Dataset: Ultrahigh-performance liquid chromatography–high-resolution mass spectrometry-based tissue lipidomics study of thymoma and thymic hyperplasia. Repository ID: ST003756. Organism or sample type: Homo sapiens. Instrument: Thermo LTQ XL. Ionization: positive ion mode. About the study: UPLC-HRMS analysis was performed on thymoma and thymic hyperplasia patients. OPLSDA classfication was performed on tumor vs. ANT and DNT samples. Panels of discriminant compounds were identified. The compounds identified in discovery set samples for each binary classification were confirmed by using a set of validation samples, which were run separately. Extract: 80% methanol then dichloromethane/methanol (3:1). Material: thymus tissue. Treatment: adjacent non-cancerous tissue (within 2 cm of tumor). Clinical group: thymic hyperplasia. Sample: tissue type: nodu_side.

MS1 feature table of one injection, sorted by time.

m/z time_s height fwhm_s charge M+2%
662.587 136 1.1e5 8 1 5
177.034 140 1.1e5 65 1 -
137.046 141 3.0e4 201 - -
225.149 141 1.1e4 149 - -
410.318 144 4.4e4 8 1 -
111.091 144 1.7e4 53 - -
151.035 145 2.0e4 57 - -
352.357 151 1.9e4 6 1 -
186.044 154 1.2e5 245 - -
647.644 154 2.1e4 12 1 -
356.352 154 1.1e4 12 - -
121.122 155 9.4e4 6 - -
366.322 155 1.4e4 8 - -
189.102 157 8.6e4 16 1 -
360.324 157 3.9e4 6 1 -
340.321 157 2.8e4 9 1 -
338.350 157 1.7e4 5 - -
338.336 157 1.6e4 10 - -
697.657 157 1.5e4 7 1 -
475.356 157 1.3e4 9 1 -
338.333 157 1.3e4 8 - -
312.326 158 8.7e4 8 1 -
422.294 159 1.7e4 9 1 -
484.472 161 6.5e4 9 1 -
125.986 163 4.8e4 105 - -
384.336 166 1.2e4 18 - -
560.502 167 1.2e4 9 1 -
670.467 171 1.9e4 14 1 -
132.102 172 1.2e5 7 - -
642.436 172 5.4e4 8 1 6
383.399 173 1.2e4 32 - -
378.373 174 1.2e4 8 - -
118.086 175 1.1e5 15 - -
568.426 175 1.1e4 13 - -
121.122 178 9.9e4 28 - -
115.123 178 1.5e4 27 - -
424.333 178 1.1e4 11 1 -
118.086 180 1.1e5 4 - -
488.394 183 5.0e4 6 1 -
516.425 183 2.2e4 8 1 -
415.357 184 1.7e4 8 1 -
434.375 185 1.6e4 13 1 -
304.300 188 3.8e4 195 - -
177.034 189 1.1e5 94 - -
103.123 189 3.6e4 146 - -
354.373 191 2.0e4 9 - -
125.107 192 3.0e4 122 - -
187.126 192 1.3e4 203 - -
570.443 193 4.9e4 12 1 5
118.086 197 1.1e5 4 - -
151.035 197 1.9e4 71 - -
109.076 197 1.3e4 91 - -
184.170 199 2.0e4 192 - -
612.162 199 1.2e4 13 1 25
673.527 200 1.3e4 12 - -
113.107 203 2.1e4 108 - -
121.122 204 9.9e4 19 - -
118.086 209 1.2e5 5 - -
184.073 212 4.3e4 96 - -
130.159 212 2.9e4 184 - -
384.336 215 1.3e4 26 - -
132.102 216 1.1e5 6 - -
384.335 216 1.2e4 23 - -
121.122 217 1.0e5 11 - -
138.055 217 9.3e4 174 - -
238.144 217 5.8e4 208 - -
698.499 219 9.5e4 8 1 5
144.102 221 1.3e4 183 - -
138.055 225 8.7e4 18 - -
118.086 227 1.2e5 8 - -
121.122 227 1.0e5 5 - -
442.354 227 7.4e4 7 1 -
174.160 228 9.3e4 98 - -
118.086 230 1.1e5 9 - -
469.365 230 4.5e4 7 1 -
450.429 230 1.1e4 8 1 -
447.383 231 3.9e4 8 - -
492.440 231 2.1e4 12 1 -
915.739 231 2.0e4 7 1 21
121.122 233 1.2e5 5 - -
556.529 233 3.6e4 9 1 -
451.377 236 1.1e4 8 - -
453.333 237 1.1e4 8 1 -
661.527 237 1.1e4 11 1 -
429.396 238 1.2e4 10 - -
279.160 239 7.4e4 230 - -
445.368 241 9.9e4 14 1 -
116.143 241 4.4e4 146 - -
132.102 242 1.1e5 16 - -
167.013 242 1.1e5 6 - -
330.337 242 1.7e4 188 - -
418.404 243 2.0e4 8 1 -
788.542 243 1.9e4 18 1 -
452.384 243 1.2e4 100 - -
120.044 246 1.6e4 19 - -
438.503 247 4.6e4 8 1 -
924.559 247 1.4e4 8 1 15
368.352 248 6.8e4 7 1 -
395.330 249 1.1e4 6 - -
382.404 250 1.9e4 7 - -
